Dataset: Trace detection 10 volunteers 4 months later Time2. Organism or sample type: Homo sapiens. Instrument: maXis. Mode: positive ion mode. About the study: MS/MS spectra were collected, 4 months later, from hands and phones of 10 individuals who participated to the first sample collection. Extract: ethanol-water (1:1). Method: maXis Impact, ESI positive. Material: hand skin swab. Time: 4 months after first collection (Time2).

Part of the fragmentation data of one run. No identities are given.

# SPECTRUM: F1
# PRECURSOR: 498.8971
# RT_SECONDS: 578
#mz;RA
90.9741;12
158.9643;24
160.9637;12
226.9518;100
227.9522;11
228.9542;14
242.8737;12
250.2361;12
294.9410;23
297.1443;12
298.9149;15
362.9278;34
363.9292;12
389.2538;11
432.9153;13
444.4030;12
453.9609;12
497.3604;13
END

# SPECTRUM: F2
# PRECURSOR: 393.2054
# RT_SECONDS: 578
#mz;RA
90.9753;16
109.1054;22
145.1036;8
158.9600;7
158.9826;14
200.9457;5
226.9491;23
240.0471;10
271.2495;14
334.1419;7
344.7237;12
348.2914;12
389.0771;5
391.2020;11
393.2072;100
END

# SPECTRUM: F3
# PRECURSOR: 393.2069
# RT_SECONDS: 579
#mz;RA
132.9626;12
180.9243;12
190.0556;4
216.9238;16
226.9506;13
228.0824;11
245.2280;10
256.9269;9
306.2886;6
319.2938;14
354.8863;10
385.4319;3
389.7104;6
390.7602;3
390.9805;3
391.2025;12
391.7010;7
393.2098;100
END

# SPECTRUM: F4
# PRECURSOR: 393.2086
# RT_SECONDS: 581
#mz;RA
147.1151;23
158.9579;34
159.1210;23
160.9615;10
226.9535;19
259.9182;17
265.9725;12
323.9336;14
323.9730;8
348.2847;11
351.1393;11
366.0287;5
391.2047;11
391.2451;18
393.2122;100
END

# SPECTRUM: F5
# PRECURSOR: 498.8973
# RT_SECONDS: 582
#mz;RA
90.9742;23
158.9633;49
159.9626;8
226.1439;8
226.9529;100
227.8772;12
228.9485;11
255.9380;7
294.9393;16
343.2284;9
362.9222;21
366.9076;7
388.8372;8
430.9150;21
432.9231;8
456.8314;7
460.3475;8
496.8265;10
END

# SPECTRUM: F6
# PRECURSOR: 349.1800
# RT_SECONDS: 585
#mz;RA
163.1407;80
171.9033;71
171.9216;42
179.0662;93
217.0942;49
230.0738;100
249.2244;60
278.9384;75
304.2861;36
307.2546;84
321.3195;53
322.3252;69
325.0815;100
333.3071;71
340.0556;91
346.3011;35
347.1646;65
END

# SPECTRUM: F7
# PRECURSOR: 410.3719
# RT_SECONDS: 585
#mz;RA
97.1037;22
114.1245;23
124.0745;22
149.1258;22
161.1361;20
165.1627;23
212.2000;24
255.2171;20
278.2548;21
308.3336;20
321.3175;36
338.3529;32
339.3388;20
348.3244;28
356.3393;20
376.3190;97
377.3223;20
410.3757;100
END

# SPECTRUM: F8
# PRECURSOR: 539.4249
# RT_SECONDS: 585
#mz;RA
129.9847;7
176.9737;8
226.9497;8
262.0956;11
265.9670;7
336.9554;9
430.9217;8
469.3296;14
471.3378;7
512.6707;14
520.5098;9
536.3681;10
536.4172;8
537.0212;11
537.3839;9
537.6368;8
537.8846;15
539.4251;100
END

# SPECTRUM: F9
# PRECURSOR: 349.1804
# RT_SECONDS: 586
#mz;RA
109.1015;4
150.1238;2
199.8645;2
208.8199;2
238.2259;4
238.9083;4
250.2243;3
252.2243;4
268.2627;3
274.1458;2
289.1479;2
296.7612;3
304.2545;2
306.2748;2
312.7242;3
321.3279;3
347.1828;3
349.1834;100
END

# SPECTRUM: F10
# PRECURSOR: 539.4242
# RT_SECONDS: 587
#mz;RA
129.9846;14
200.9520;15
226.9538;18
239.9893;19
265.9728;42
267.1425;20
268.9444;15
336.9206;14
362.9059;15
427.8507;15
469.3320;39
471.3287;16
472.9189;14
473.8930;18
536.3041;14
536.6841;15
537.3666;33
539.4284;100
END

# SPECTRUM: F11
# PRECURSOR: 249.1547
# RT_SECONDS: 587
#mz;RA
150.1360;100
209.1738;98
END

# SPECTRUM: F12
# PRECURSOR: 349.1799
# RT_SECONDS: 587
#mz;RA
127.1120;6
128.1057;3
146.1126;2
153.1232;6
161.0171;4
171.0351;3
241.2672;5
296.2057;4
304.2508;5
308.0220;3
309.1897;6
321.3137;4
322.3129;3
345.7488;3
345.8413;2
346.1597;3
347.1639;3
349.1838;100
END

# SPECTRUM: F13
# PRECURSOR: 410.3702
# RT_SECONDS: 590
#mz;RA
148.1257;10
161.1340;10
184.1750;16
280.0654;8
294.2493;8
309.1684;8
332.3112;8
333.3107;14
338.3867;9
339.3392;9
340.3335;8
348.3231;11
349.3288;8
376.3185;42
377.3191;24
393.3475;14
408.3201;10
410.3737;100
END

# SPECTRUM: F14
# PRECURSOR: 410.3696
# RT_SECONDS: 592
#mz;RA
111.1143;32
150.1525;36
161.1277;37
212.2042;32
216.9214;35
220.2038;33
226.9493;31
321.2624;35
322.3370;38
333.3146;45
350.3352;32
366.3743;31
367.2167;34
376.3221;100
378.3290;39
393.3502;35
394.3631;33
408.3395;30
END

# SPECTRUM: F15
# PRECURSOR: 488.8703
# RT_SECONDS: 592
#mz;RA
80.9450;27
90.9772;40
90.9999;46
158.9632;30
197.9746;31
216.9182;100
226.9529;100
262.0524;34
295.9651;33
298.9273;32
352.9019;48
354.8983;39
362.9389;30
363.8872;30
430.9214;44
434.8744;30
487.3426;40
487.3548;29
END

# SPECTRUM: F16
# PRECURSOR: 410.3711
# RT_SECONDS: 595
#mz;RA
100.0684;9
109.1012;9
185.1187;9
203.1779;10
208.8912;10
234.2211;9
291.3000;8
333.3130;11
338.3376;15
348.3272;27
350.3364;14
368.1672;11
375.3429;10
376.3186;44
377.3224;23
393.3315;10
408.7118;8
410.3723;100
END

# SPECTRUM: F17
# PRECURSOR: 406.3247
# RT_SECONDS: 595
#mz;RA
163.1476;31
182.8888;24
200.9542;29
226.9471;9
275.1014;26
306.7582;4
322.1230;27
332.3001;23
360.3172;51
374.3141;23
402.4432;17
404.3499;31
406.3272;100
END

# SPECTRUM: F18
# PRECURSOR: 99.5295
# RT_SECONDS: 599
#mz;RA
79.0183;45
85.9626;39
88.0046;67
88.0214;37
88.1166;16
91.0000;33
97.0089;100
97.1023;14
98.0058;41
END

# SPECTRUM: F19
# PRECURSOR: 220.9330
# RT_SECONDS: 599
#mz;RA
84.9544;15
90.9747;100
113.9604;18
124.9645;13
125.9811;40
127.8848;13
134.9385;17
137.9608;21
139.9220;17
158.9299;22
168.8890;13
180.0122;19
186.9319;26
192.9331;19
198.0448;12
198.9589;15
216.9614;18
220.9340;19
END

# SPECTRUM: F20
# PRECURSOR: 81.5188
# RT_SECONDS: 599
#mz;RA
75.0076;11
78.9927;11
79.0159;100
80.0184;11
END

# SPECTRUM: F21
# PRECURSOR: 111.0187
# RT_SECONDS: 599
#mz;RA
79.0157;57
87.0029;47
88.0031;98
88.0228;100
89.0033;68
90.0031;23
91.0088;27
96.0080;52
97.0095;39
97.0319;54
98.0322;23
99.0130;62
100.0099;98
100.0305;44
101.0066;29
102.0302;46
109.0169;60
111.0172;68
END

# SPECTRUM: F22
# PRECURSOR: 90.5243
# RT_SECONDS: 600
#mz;RA
79.0152;65
82.0225;12
87.0019;14
88.0218;100
89.0005;7
89.0193;5
END

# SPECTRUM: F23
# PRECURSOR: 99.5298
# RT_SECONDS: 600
#mz;RA
75.0094;24
78.9980;48
79.0174;22
82.0122;13
87.0017;85
88.0043;24
88.0205;100
89.0012;54
90.0060;74
90.9450;12
96.0052;14
97.0102;20
97.0275;45
98.0086;24
END

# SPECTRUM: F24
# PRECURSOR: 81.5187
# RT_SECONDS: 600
#mz;RA
76.5130;3
78.2181;6
79.0159;100
79.5165;17
80.0113;9
END
